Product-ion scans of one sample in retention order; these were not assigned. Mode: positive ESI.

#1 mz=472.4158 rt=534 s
Mass,abundance
99.049,6
125.132,6
131.084,9
141.053,7
199.145,7
200.109,10
203.068,5
205.057,7
211.096,5
251.062,6
295.115,9
296.151,5
349.192,6
353.132,7
395.362,6
409.311,7
412.402,7
413.381,5
419.236,11
435.253,6
436.696,6
443.265,5
454.411,10
469.388,8
472.415,100

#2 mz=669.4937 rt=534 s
Mass,abundance
108.087,2
115.080,1
117.090,2
133.087,2
175.131,2
185.095,2
231.162,1
231.213,1
247.820,1
255.078,1
259.241,2
282.282,2
318.229,1
416.325,1
499.322,1
503.697,1
511.432,1
593.375,2
631.445,1
648.516,1
666.130,2
666.443,2
666.488,7
667.117,1
667.205,2
667.428,3
667.495,5
669.490,100

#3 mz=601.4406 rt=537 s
Mass,abundance
87.046,15
88.048,10
108.083,15
116.020,9
117.093,20
133.084,10
134.090,10
175.136,13
176.135,11
204.157,8
224.245,8
227.202,21
233.179,8
253.048,12
278.247,10
317.171,88
318.172,11
318.197,12
395.349,11
397.297,9
411.355,37
438.285,8
558.021,10
598.464,11
599.430,29
599.474,11
599.508,12
601.440,100

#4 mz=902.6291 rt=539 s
Mass,abundance
117.096,10
159.135,5
166.089,7
166.122,5
179.123,7
187.106,7
200.138,7
233.913,6
248.133,7
267.237,6
292.262,9
299.183,6
340.266,5
368.330,9
374.756,7
447.312,5
537.034,7
736.499,6
790.160,6
857.609,6
898.564,6
898.639,8
899.333,8
899.579,7
899.617,11
899.675,7
900.641,7
902.623,100

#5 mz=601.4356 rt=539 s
Mass,abundance
81.069,3
89.059,4
108.085,4
111.117,4
159.117,4
175.127,5
199.195,4
215.098,5
247.064,3
247.160,6
273.199,4
312.193,7
317.178,18
318.136,4
318.181,8
319.186,4
320.191,5
397.429,4
409.782,4
411.362,100
412.364,21
413.373,4
496.335,4
557.995,4
598.900,4
599.439,6
599.494,5
601.444,20

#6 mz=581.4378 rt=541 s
Mass,abundance
85.099,9
95.047,4
117.092,3
141.161,4
153.094,4
178.124,4
253.291,7
281.299,6
299.156,6
304.196,3
311.327,4
311.943,4
341.808,4
342.322,4
369.386,5
370.372,7
483.281,4
507.301,4
544.499,4
545.363,4
558.025,9
563.416,5
578.565,5
579.311,4
579.368,4
579.560,8
579.616,5
581.440,100

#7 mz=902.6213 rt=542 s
Mass,abundance
117.097,6
184.095,4
193.076,4
215.148,5
226.170,7
231.161,5
287.186,4
353.248,4
362.224,4
368.666,5
524.813,4
557.401,4
574.407,4
628.445,5
663.434,6
669.981,5
749.983,5
844.203,5
877.596,5
885.726,4
898.086,6
898.605,7
899.561,5
899.713,5
900.582,9
900.629,6
900.653,7
902.625,100

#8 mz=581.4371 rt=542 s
Mass,abundance
85.101,13
87.038,8
99.054,14
183.102,7
199.084,9
211.101,9
220.145,12
223.187,14
251.090,8
283.287,12
296.258,16
299.162,14
301.178,9
307.238,11
330.902,9
341.312,9
369.373,8
396.357,8
423.202,8
427.413,11
431.330,8
543.520,8
551.476,8
558.015,17
578.565,20
579.446,14
579.552,14
581.438,100

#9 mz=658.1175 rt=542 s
Mass,abundance
108.085,8
157.123,9
215.151,8
233.173,14
259.848,11
264.180,10
276.193,8
347.218,10
395.267,10
401.229,100
402.227,18
403.244,45
404.246,13
405.242,14
411.373,18
456.318,8
532.377,9
549.362,9
563.408,12
564.381,9
610.393,9
622.809,8
654.426,8
655.332,15
655.452,9
655.513,11
655.942,9
658.117,51

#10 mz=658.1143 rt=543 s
Mass,abundance
99.085,15
117.091,35
157.126,16
175.131,34
233.179,17
247.831,14
257.172,14
269.094,14
270.176,15
273.199,14
277.177,14
291.218,19
302.711,13
311.888,14
375.213,16
376.234,14
380.254,14
395.385,13
401.233,89
402.236,38
403.249,43
411.363,21
516.366,14
654.501,18
655.455,33
655.508,20
656.530,14
658.110,100

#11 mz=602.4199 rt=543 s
Mass,abundance
186.118,11
209.135,9
213.120,10
247.828,8
267.170,10
285.854,10
306.208,9
314.274,10
315.155,14
317.172,62
318.179,11
319.190,45
320.199,11
380.774,8
390.258,10
411.362,100
412.369,29
413.372,14
435.293,9
488.321,8
491.153,9
503.322,8
587.486,9
599.405,10
599.442,8
599.565,10
600.399,10
600.470,9

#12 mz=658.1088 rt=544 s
Mass,abundance
115.071,10
130.096,18
152.162,11
159.137,14
175.136,20
213.051,10
219.159,10
267.169,11
274.797,11
343.187,10
385.247,10
390.257,14
396.355,18
399.322,10
401.230,55
402.234,13
403.239,35
404.267,21
411.362,10
429.328,10
447.293,11
476.357,11
559.397,10
621.427,13
655.488,29
656.535,24
656.608,18
658.110,100

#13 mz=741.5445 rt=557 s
Mass,abundance
99.045,6
108.085,12
117.107,7
123.119,6
139.073,5
231.185,6
256.169,5
278.215,5
282.290,8
323.261,7
327.311,6
328.919,6
332.014,8
415.314,5
437.298,6
438.356,15
485.282,6
499.385,7
505.310,6
669.663,6
711.479,5
719.621,6
737.632,5
738.496,7
738.629,10
739.515,18
739.593,6
741.544,100

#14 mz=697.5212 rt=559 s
Mass,abundance
125.095,8
133.095,8
177.106,8
190.903,13
203.048,7
235.149,8
244.165,7
283.253,10
291.220,12
327.124,7
401.185,7
401.219,7
411.244,10
443.284,9
451.416,9
481.814,7
531.424,7
595.282,8
630.457,8
656.934,7
657.427,8
693.445,7
694.487,9
694.539,7
695.476,9
695.510,11
695.995,10
697.527,100

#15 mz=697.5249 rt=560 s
Mass,abundance
101.058,7
117.092,7
125.136,5
127.152,5
137.111,5
165.916,6
175.136,11
190.904,14
191.895,5
213.161,5
225.151,6
242.829,6
243.209,6
244.165,5
245.830,6
292.220,6
294.237,5
421.790,6
451.334,5
458.327,6
485.318,6
677.675,7
678.638,9
694.479,16
695.423,8
695.526,9
695.805,7
697.521,100

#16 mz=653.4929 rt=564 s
Mass,abundance
81.032,5
85.099,6
108.080,7
117.088,11
136.115,7
175.130,9
181.084,6
195.117,6
204.154,7
231.127,6
243.148,6
264.183,6
281.849,9
339.159,6
351.725,7
395.264,7
401.214,8
439.298,6
445.277,6
496.338,8
539.361,7
551.358,6
614.416,6
620.415,7
650.489,9
651.472,15
651.968,7
653.500,100

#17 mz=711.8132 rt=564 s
Mass,abundance
101.060,9
102.105,8
115.075,14
115.113,9
133.092,11
159.119,9
177.137,16
253.184,13
291.854,11
391.323,9
391.802,12
403.182,8
408.282,10
429.263,8
445.318,8
455.317,12
474.360,11
475.818,9
508.352,8
620.406,10
653.886,10
667.440,9
681.458,10
686.669,11
708.499,9
709.503,15
709.600,13
711.812,100

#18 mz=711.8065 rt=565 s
Mass,abundance
89.044,31
157.986,34
173.119,69
191.981,32
197.073,32
225.046,32
234.193,43
244.167,46
254.074,39
257.207,31
274.179,49
286.852,65
355.224,54
389.251,51
402.233,41
417.259,32
423.764,47
511.309,54
521.346,42
527.349,36
539.437,51
541.182,34
572.356,38
700.953,32
707.382,46
708.514,61
709.469,61
709.592,100

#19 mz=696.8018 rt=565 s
Mass,abundance
95.085,8
103.075,11
166.125,8
173.078,9
190.901,14
195.805,11
203.141,10
219.997,10
221.103,9
234.834,10
257.835,13
273.846,10
304.218,9
329.873,9
334.796,8
388.235,10
397.310,8
443.283,9
445.275,10
448.968,9
495.819,9
541.434,11
689.829,9
693.429,11
693.470,14
693.601,12
694.429,22
696.808,100

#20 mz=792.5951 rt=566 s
Mass,abundance
133.086,8
159.134,8
173.075,14
186.121,9
193.125,8
199.163,11
213.112,9
283.264,20
286.194,9
286.859,11
340.145,8
360.248,8
452.300,9
464.347,9
486.280,12
503.310,8
522.867,8
525.351,14
616.207,8
630.079,15
665.420,8
789.516,11
789.599,17
789.859,18
790.197,8
790.537,20
790.618,11
792.602,100

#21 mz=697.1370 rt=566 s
Mass,abundance
99.079,10
117.095,9
137.104,27
141.075,11
165.048,9
170.109,9
205.136,8
206.137,20
234.238,11
244.173,9
267.154,9
267.178,23
354.906,12
387.213,8
390.010,9
438.791,9
441.329,14
445.162,9
531.232,8
562.963,8
658.158,14
663.806,9
693.503,14
694.594,12
695.145,9
695.460,34
695.533,27
697.146,100

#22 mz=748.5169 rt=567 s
Mass,abundance
89.052,6
117.091,6
124.091,7
128.108,6
177.128,5
238.152,7
271.259,6
283.266,5
284.269,7
311.278,7
332.219,5
368.329,6
431.199,5
439.794,6
469.269,6
499.381,7
629.489,5
672.537,10
685.950,5
697.834,6
742.464,8
745.180,6
745.497,46
745.834,32
746.163,12
746.531,33
746.848,7
748.513,100

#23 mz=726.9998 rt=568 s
Mass,abundance
97.104,7
99.075,7
114.053,7
117.093,11
147.103,6
209.232,7
223.094,7
223.163,7
253.156,7
283.259,12
288.699,8
345.775,10
367.209,6
432.303,10
469.290,12
482.321,13
511.835,6
555.379,7
611.413,6
667.422,7
714.575,7
718.279,8
723.511,11
724.017,12
724.524,24
724.939,13
725.493,11
727.004,100

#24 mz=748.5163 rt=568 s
Mass,abundance
89.062,5
91.068,5
117.091,10
166.110,7
166.124,6
172.111,6
283.262,10
342.204,6
349.248,6
454.956,5
461.288,8
462.258,5
513.175,5
680.410,5
696.819,6
697.139,6
718.022,7
729.505,6
742.030,7
744.539,8
745.504,14
745.617,6
745.832,18
746.065,10
746.165,21
746.505,10
746.852,7
748.513,100

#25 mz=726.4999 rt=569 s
Mass,abundance
101.097,6
175.135,8
213.112,5
223.816,8
282.185,6
283.269,13
331.185,4
371.243,6
399.208,8
413.250,7
432.279,5
437.314,5
453.287,6
460.297,5
469.298,9
504.829,5
591.378,6
607.278,5
623.433,5
644.625,7
722.534,5
723.294,5
723.455,6
723.477,7
723.585,6
724.513,6
726.499,100

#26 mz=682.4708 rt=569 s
Mass,abundance
101.073,7
117.093,20
137.071,7
166.128,10
176.140,7
185.115,9
197.147,9
233.075,9
234.851,7
273.861,12
280.177,9
312.221,9
313.203,12
325.226,8
363.197,8
369.190,9
387.301,7
401.230,9
401.470,7
403.255,10
424.353,8
513.269,8
583.401,8
646.451,13
679.450,12
679.512,9
680.492,11
682.468,100

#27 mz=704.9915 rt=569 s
Mass,abundance
87.045,15
108.086,21
123.948,9
161.018,9
166.095,9
171.101,13
183.097,9
201.152,10
203.046,10
205.086,13
215.146,9
224.156,9
240.106,11
255.123,13
271.188,10
283.258,9
313.342,10
370.743,11
391.214,12
446.279,9
461.181,10
693.985,10
701.498,11
702.006,19
702.134,17
702.516,22
702.723,12
704.986,100

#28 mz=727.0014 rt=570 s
Mass,abundance
80.025,9
99.078,9
100.087,11
115.081,9
117.090,10
177.115,9
178.993,9
183.099,9
215.149,12
272.201,10
283.221,9
306.151,10
327.197,11
350.330,14
368.257,13
412.375,9
437.282,9
469.292,13
475.345,10
487.278,10
628.458,12
631.312,11
685.443,12
691.460,11
724.014,13
724.531,33
724.592,10
727.007,100

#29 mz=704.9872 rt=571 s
Mass,abundance
117.093,7
137.108,14
152.104,10
157.107,11
167.110,8
190.021,7
203.054,10
271.115,8
282.239,10
334.236,8
371.971,9
395.189,8
407.294,14
417.259,11
548.861,8
582.366,8
606.193,12
674.764,12
681.468,8
687.521,8
689.710,9
701.482,21
701.520,12
702.006,18
702.140,21
702.471,15
702.837,8
704.988,100

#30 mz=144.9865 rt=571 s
Mass,abundance
121.965,100
122.968,4
123.965,4
131.962,72

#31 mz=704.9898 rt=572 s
Mass,abundance
89.060,8
115.060,9
117.099,12
133.009,8
163.083,8
166.129,8
175.132,11
191.805,12
224.152,10
233.179,9
247.833,9
263.162,9
279.281,8
289.186,8
297.123,8
369.153,9
371.244,8
371.272,8
377.214,8
487.915,8
491.527,10
672.626,8
683.122,8
701.490,23
702.512,29
702.974,11
703.357,11
704.984,100

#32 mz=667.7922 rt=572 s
Mass,abundance
111.121,11
113.070,11
137.091,12
162.102,12
175.133,18
215.148,29
235.133,12
244.166,19
268.265,12
314.872,13
380.197,16
383.261,12
419.797,12
438.295,12
439.187,13
467.302,17
480.011,14
480.923,12
494.270,12
495.271,13
497.314,12
563.395,13
619.862,13
665.329,14
665.468,23
665.579,18
666.130,15
667.790,100

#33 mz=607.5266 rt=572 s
Mass,abundance
80.947,8
84.043,7
122.074,7
137.138,7
173.097,15
181.079,12
185.094,11
191.160,8
209.073,8
217.914,7
275.167,9
281.197,11
281.294,14
285.007,7
308.310,12
312.334,7
337.152,9
409.352,9
411.360,17
417.767,7
591.490,8
592.759,7
604.401,13
604.537,10
605.414,24
605.508,10
605.910,8
607.525,100

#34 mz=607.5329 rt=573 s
Mass,abundance
101.097,7
137.061,9
148.092,7
169.022,9
179.060,8
184.133,7
214.042,10
217.105,8
225.095,7
229.142,8
233.176,7
264.206,8
272.754,8
279.240,7
282.287,9
296.261,8
323.316,7
411.344,8
424.276,8
439.185,9
440.110,7
468.968,9
569.871,8
604.438,10
605.429,8
605.471,11
605.586,8
607.527,100

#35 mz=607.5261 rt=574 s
Mass,abundance
85.101,6
117.095,7
145.103,9
153.094,7
161.131,6
186.095,7
207.149,7
235.180,7
238.235,6
280.260,8
287.133,7
295.153,6
301.277,7
308.298,9
314.255,6
318.231,7
322.233,7
369.375,9
418.134,9
439.083,7
503.359,6
557.076,7
604.435,7
604.576,9
605.345,12
605.404,16
605.445,7
607.530,100

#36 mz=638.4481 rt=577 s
Mass,abundance
97.102,4
184.891,5
214.054,5
223.093,4
251.256,4
253.137,4
283.264,6
292.322,5
295.160,5
316.198,6
317.173,5
317.223,4
384.302,4
385.339,4
400.207,5
415.225,4
431.311,4
465.277,5
473.016,4
570.428,5
621.586,8
635.452,4
635.516,5
635.968,16
636.306,4
636.419,6
636.457,4
638.448,100

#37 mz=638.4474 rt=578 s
Mass,abundance
123.116,4
175.083,4
199.099,6
211.060,4
213.126,4
236.234,4
241.214,5
249.151,4
250.249,4
250.979,4
262.214,4
280.925,5
355.239,4
368.824,4
399.326,4
403.247,4
489.816,4
525.254,4
600.198,5
614.934,4
620.597,8
631.447,4
633.645,4
634.920,4
635.446,4
635.527,9
635.971,12
638.449,100

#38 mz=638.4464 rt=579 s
Mass,abundance
97.075,8
99.112,10
207.107,7
224.233,6
233.177,8
236.245,8
251.859,6
255.161,7
265.178,6
271.107,6
281.209,9
283.250,13
284.268,6
287.225,6
316.101,8
376.208,7
383.404,6
385.280,9
398.349,6
424.870,7
488.326,7
514.375,8
625.502,6
635.428,11
635.484,9
635.555,7
635.997,6
638.449,100

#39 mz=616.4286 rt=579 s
Mass,abundance
167.935,11
212.913,28
227.924,32
228.908,14
229.923,13
245.937,20
248.914,21
267.941,18
285.952,12
287.947,24
289.937,16
290.928,16
291.940,12
309.955,15
331.951,21
333.951,17
349.962,15
351.957,17
373.965,14
393.971,38
411.976,14
413.974,23
455.984,20
475.985,12
477.984,16
540.008,66
558.023,20
616.435,100

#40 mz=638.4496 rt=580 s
Mass,abundance
81.031,6
131.076,7
177.160,6
181.916,6
190.900,7
223.094,8
239.124,6
253.099,7
254.254,7
283.238,8
284.271,7
311.286,9
312.761,8
335.213,7
337.093,7
397.187,6
411.050,7
425.161,7
455.331,8
463.233,6
487.450,7
575.465,9
634.032,7
635.503,8
635.551,8
635.967,19
636.427,7
638.442,100

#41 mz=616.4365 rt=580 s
Mass,abundance
167.939,17
210.917,12
212.917,13
223.936,13
227.929,27
229.921,19
245.940,12
246.922,19
267.942,27
269.938,22
274.930,14
287.949,16
288.929,13
289.942,17
290.927,32
311.948,13
331.957,20
351.963,17
393.969,17
411.978,15
413.977,23
415.971,19
455.982,17
475.995,29
477.990,24
540.000,46
558.016,36
616.435,100

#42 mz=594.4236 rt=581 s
Mass,abundance
85.100,21
91.051,24
143.107,19
149.129,18
206.151,28
235.120,16
237.107,16
237.129,21
239.092,18
253.068,17
258.882,22
283.252,20
309.186,21
365.093,20
384.240,17
414.323,19
421.117,23
423.155,16
423.302,23
491.943,16
567.999,17
589.140,22
591.296,28
591.434,38
592.431,22
592.467,16
592.547,21
594.422,100

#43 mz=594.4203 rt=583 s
Mass,abundance
85.101,2
101.100,3
113.135,3
117.090,2
137.116,3
173.091,3
180.072,3
261.243,3
284.268,3
314.278,3
323.148,3
330.338,3
339.234,2
351.241,3
382.861,3
396.238,3
425.075,2
425.174,3
506.000,3
587.081,3
591.145,3
591.296,6
591.404,5
591.445,5
591.537,12
591.601,4
592.419,7
594.420,100

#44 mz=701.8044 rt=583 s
Mass,abundance
99.081,5
117.090,16
215.132,5
323.163,5
325.216,5
339.898,7
341.223,5
391.179,5
401.232,6
414.305,5
426.293,5
432.258,6
467.290,5
471.345,5
531.257,8
546.321,6
574.385,5
622.963,6
694.005,6
698.469,5
698.958,5
699.430,7
699.467,6
699.518,8
699.579,12
699.827,9
700.146,5
701.810,100

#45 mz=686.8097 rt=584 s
Mass,abundance
81.032,44
99.083,100
101.094,50
113.076,71
147.115,60
169.120,48
175.131,85
191.038,69
195.801,54
211.024,71
221.082,50
237.165,56
255.124,58
283.268,62
326.309,52
344.893,50
355.115,52
362.148,52
403.251,96
404.248,83
517.297,50
645.982,46
655.817,50
665.571,46
666.193,54
682.988,71
683.550,90
684.990,46

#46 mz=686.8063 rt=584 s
Mass,abundance
108.088,10
117.093,11
137.105,14
159.137,11
183.946,10
187.099,11
195.148,9
291.173,11
291.216,10
305.870,13
319.180,9
335.108,11
348.146,9
351.239,20
362.249,9
401.229,11
403.220,13
437.178,10
480.316,13
485.335,11
563.361,12
667.787,11
683.288,12
683.526,11
683.981,11
684.475,13
684.546,13
686.800,100

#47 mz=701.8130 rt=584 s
Mass,abundance
75.045,8
115.073,8
117.094,17
137.105,14
157.097,8
174.069,8
177.047,9
179.110,9
190.905,8
233.158,9
237.157,8
253.074,10
284.238,10
289.197,10
325.163,10
410.266,7
458.226,8
459.223,8
490.305,8
535.447,13
584.155,8
617.415,8
622.965,8
634.799,8
698.664,10
699.551,7
699.606,8
701.811,100

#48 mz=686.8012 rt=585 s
Mass,abundance
97.066,9
108.086,18
137.107,8
175.132,15
197.128,10
215.144,9
228.817,10
233.178,9
267.179,9
293.869,8
331.241,9
403.236,12
404.250,10
409.263,10
467.808,8
520.974,7
671.862,7
678.831,8
679.454,9
679.801,12
683.221,9
683.400,8
683.559,21
683.980,11
684.558,24
684.611,7
684.723,10
686.801,100

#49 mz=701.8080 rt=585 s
Mass,abundance
101.074,17
101.093,12
137.055,16
149.063,10
149.094,12
173.079,16
195.149,10
198.843,10
217.112,12
218.189,9
257.073,9
273.175,9
293.092,14
366.135,11
401.263,10
403.228,10
485.374,10
536.723,14
598.366,12
612.391,11
673.983,10
698.202,11
698.441,10
699.512,22
699.549,14
699.585,9
699.860,12
701.817,100

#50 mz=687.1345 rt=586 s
Mass,abundance
108.082,9
175.134,8
208.148,7
233.083,8
233.170,7
243.167,7
277.164,8
283.146,7
295.205,7
325.213,10
389.250,9
397.183,7
403.256,8
437.275,7
495.822,7
554.365,7
563.363,8
622.421,7
628.491,8
679.808,7
680.167,7
683.502,8
683.550,17
684.330,10
684.540,12
685.443,30
685.568,11
687.132,100

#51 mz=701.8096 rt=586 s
Mass,abundance
99.078,17
166.132,16
172.103,14
203.050,21
203.075,16
224.175,14
247.158,14
261.110,14
263.132,19
267.172,20
305.282,12
305.865,17
309.231,14
343.033,15
355.064,12
359.241,21
364.754,12
422.379,16
468.318,12
503.407,15
547.361,13
547.869,13
596.899,13
616.925,12
635.356,13
642.517,14
660.196,13
701.814,100
